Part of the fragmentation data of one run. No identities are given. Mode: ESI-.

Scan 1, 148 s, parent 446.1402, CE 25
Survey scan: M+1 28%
(99.9246,93)
(100.9325,11)
(103.8636,10)
(109.0921,9)
(115.9198,100)
(144.9226,33)
(227.1879,17)
(227.2110,17)
(301.2233,20)
(401.1393,43)

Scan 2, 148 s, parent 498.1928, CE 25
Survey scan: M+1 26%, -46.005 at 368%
(99.9247,34)
(103.9191,11)
(115.9197,40)
(116.9274,20)
(144.9226,20)
(146.9748,15)
(155.9511,18)
(172.9534,16)
(190.9644,100)
(197.7796,11)
(284.0575,11)
(301.2359,20)
(381.1725,56)
(399.1107,13)
(425.1617,62)
(436.1905,14)
(453.1979,14)
(498.1914,44)

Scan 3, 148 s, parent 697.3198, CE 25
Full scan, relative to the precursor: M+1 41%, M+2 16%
(77.9539,5)
(100.9327,10)
(115.9197,100)
(132.9219,5)
(148.8088,6)
(158.9747,89)
(168.0489,6)
(301.2277,6)
(355.0257,5)
(657.8543,7)

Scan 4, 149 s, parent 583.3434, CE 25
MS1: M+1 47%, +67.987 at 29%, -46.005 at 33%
(97.1039,13)
(124.8761,18)
(146.0820,15)
(164.1565,13)
(231.0814,17)
(277.1231,100)

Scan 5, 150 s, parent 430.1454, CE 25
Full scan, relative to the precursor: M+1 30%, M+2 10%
(99.9247,100)
(115.9202,28)
(116.9276,53)
(144.8881,25)
(301.2120,45)

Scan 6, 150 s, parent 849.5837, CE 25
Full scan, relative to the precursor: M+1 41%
(146.1767,7)
(176.1515,9)
(181.8553,9)
(243.1787,21)
(279.2350,13)
(285.1100,42)
(495.3094,14)
(639.3887,33)
(660.0791,10)
(849.5822,100)

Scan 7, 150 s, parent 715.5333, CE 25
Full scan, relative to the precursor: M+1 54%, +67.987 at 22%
(279.2327,100)
(280.2368,5)
(715.5336,17)

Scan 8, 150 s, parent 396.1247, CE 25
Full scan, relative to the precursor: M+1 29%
(99.9179,19)
(99.9249,94)
(110.9394,21)
(115.9197,86)
(116.9279,26)
(118.1571,21)
(144.9223,28)
(351.1264,100)

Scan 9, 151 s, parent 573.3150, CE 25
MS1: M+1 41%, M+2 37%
(195.8917,23)
(230.0025,22)
(277.1226,100)
(292.7032,21)
(301.2115,32)
(301.2449,26)
(369.3221,22)
(437.2852,22)

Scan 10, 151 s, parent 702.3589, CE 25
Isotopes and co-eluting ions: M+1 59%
(99.9245,30)
(112.9847,44)
(115.9194,35)
(154.1443,13)
(379.9701,17)
(401.1412,100)
(479.9865,13)
(485.2893,14)
(520.2337,22)
(550.2580,13)
(605.2987,13)
(647.5057,12)

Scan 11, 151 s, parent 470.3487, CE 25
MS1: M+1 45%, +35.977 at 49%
(87.0132,51)
(144.9084,100)
(281.2474,89)
(301.2198,66)

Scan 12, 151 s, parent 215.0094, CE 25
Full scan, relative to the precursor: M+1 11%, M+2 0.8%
(214.9602,1)
(214.9702,1)
(215.0093,100)
(215.0480,1)
(215.0578,1)
(215.1275,1)

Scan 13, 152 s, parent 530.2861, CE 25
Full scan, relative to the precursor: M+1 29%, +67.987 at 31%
(140.0109,3)
(196.0377,8)
(301.2311,2)
(305.2461,3)
(333.2806,6)
(462.2990,100)

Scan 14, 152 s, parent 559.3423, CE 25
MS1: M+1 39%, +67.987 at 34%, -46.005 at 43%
(146.0817,9)
(217.1194,5)
(229.9664,6)
(253.2169,12)
(277.1227,100)
(312.2354,5)
(360.2370,4)
(369.1073,4)
(470.4049,4)

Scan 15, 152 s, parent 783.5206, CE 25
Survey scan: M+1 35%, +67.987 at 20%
(110.9394,4)
(115.9200,3)
(174.0074,3)
(279.2328,100)
(598.9276,4)
(715.5320,35)
(783.5188,5)

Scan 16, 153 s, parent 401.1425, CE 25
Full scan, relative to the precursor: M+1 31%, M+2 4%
(99.9247,100)
(100.9324,5)
(115.9197,64)
(116.9275,52)
(212.9854,4)
(226.9761,5)
(235.0066,3)
(242.9959,3)
(252.0109,3)
(253.0171,8)
(266.0240,4)
(292.0407,4)
(301.2386,3)
(306.0564,3)
(332.0707,3)
(383.1320,9)
(397.1114,11)
(401.1425,86)

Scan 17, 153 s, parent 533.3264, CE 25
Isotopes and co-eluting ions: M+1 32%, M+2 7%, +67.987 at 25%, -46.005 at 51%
(117.0598,5)
(130.0319,4)
(146.0823,5)
(226.8531,14)
(227.2004,8)
(259.1126,6)
(277.1225,100)
(301.2321,7)
(308.2689,11)
(465.3170,7)

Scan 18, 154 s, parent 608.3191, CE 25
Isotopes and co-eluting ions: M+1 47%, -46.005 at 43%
(112.9381,16)
(112.9846,100)
(152.8808,15)
(170.1827,15)
(301.2390,25)
(303.8636,15)
(347.6880,16)
(560.9946,15)
(562.2430,41)

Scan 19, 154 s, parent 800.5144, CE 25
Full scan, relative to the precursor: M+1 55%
(213.8590,20)
(259.8678,20)
(279.2335,100)
(301.2055,35)
(301.2390,38)
(368.8576,21)
(386.8407,19)
(652.4250,21)
(715.5398,44)
(800.5144,97)

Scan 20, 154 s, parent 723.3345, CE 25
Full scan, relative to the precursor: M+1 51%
(115.9197,93)
(133.9026,12)
(158.9747,100)
(301.2293,17)

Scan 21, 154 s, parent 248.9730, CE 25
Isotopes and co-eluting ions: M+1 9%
(112.9847,4)
(154.9732,1)
(248.9730,100)

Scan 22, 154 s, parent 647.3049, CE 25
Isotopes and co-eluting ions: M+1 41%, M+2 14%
(97.8999,9)
(100.9323,13)
(110.9351,9)
(115.9196,100)
(158.9745,87)
(160.9380,8)
(230.0836,10)
(269.2745,9)
(292.7343,8)

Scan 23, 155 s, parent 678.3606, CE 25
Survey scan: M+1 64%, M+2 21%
(97.0569,9)
(99.9248,38)
(112.9854,13)
(115.9198,26)
(116.9278,26)
(168.0390,9)
(301.2126,22)
(377.1424,100)
(401.1416,68)
(668.9805,9)

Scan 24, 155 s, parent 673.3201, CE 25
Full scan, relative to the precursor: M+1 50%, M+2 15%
(99.9247,2)
(100.9326,9)
(115.9197,100)
(116.9278,2)
(158.9747,91)

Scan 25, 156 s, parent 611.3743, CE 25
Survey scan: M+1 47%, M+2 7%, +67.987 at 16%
(115.9196,97)
(158.9743,100)
(164.1345,12)
(174.9743,12)
(189.0627,11)
(227.2046,28)
(238.0911,13)
(249.8025,11)
(299.7765,11)
(301.2229,20)
(337.1169,12)

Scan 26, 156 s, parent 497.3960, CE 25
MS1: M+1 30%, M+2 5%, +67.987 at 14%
(118.1596,23)
(170.1171,100)
(280.2637,30)
(301.2010,31)
(301.2333,56)
(381.3623,26)

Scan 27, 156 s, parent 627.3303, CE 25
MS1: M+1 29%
(104.8976,9)
(112.9843,100)
(239.1741,10)
(301.2007,13)
(301.2340,14)
(538.1808,11)
(543.5181,11)

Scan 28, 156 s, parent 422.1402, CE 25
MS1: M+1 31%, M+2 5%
(86.9974,3)
(99.9246,100)
(100.9324,9)
(115.9196,99)
(116.9275,17)
(144.9221,35)
(162.8751,4)
(212.2361,3)
(301.2228,6)
(377.1420,79)
(378.1531,4)
(391.1243,7)

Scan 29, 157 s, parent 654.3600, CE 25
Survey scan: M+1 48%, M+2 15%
(99.9248,13)
(115.9194,7)
(116.9272,10)
(308.0706,3)
(359.1306,4)
(373.1104,4)
(377.1424,100)
(377.1992,2)
(391.1227,7)

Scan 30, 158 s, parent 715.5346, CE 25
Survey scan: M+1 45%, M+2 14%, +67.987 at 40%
(227.2686,5)
(279.2326,100)
(279.2668,6)
(280.2385,5)
(301.2334,4)
(396.2816,4)
(626.2608,3)
(715.5338,17)

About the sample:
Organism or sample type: Mus musculus
MS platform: Thermo Q Exactive Plus Orbitrap
Genotype: wild type
Material: liver
Time: 3 h NAC
Method: negative mode, reversed phase C18
Treatment: 24 h fasting then N-acetylcysteine
Sample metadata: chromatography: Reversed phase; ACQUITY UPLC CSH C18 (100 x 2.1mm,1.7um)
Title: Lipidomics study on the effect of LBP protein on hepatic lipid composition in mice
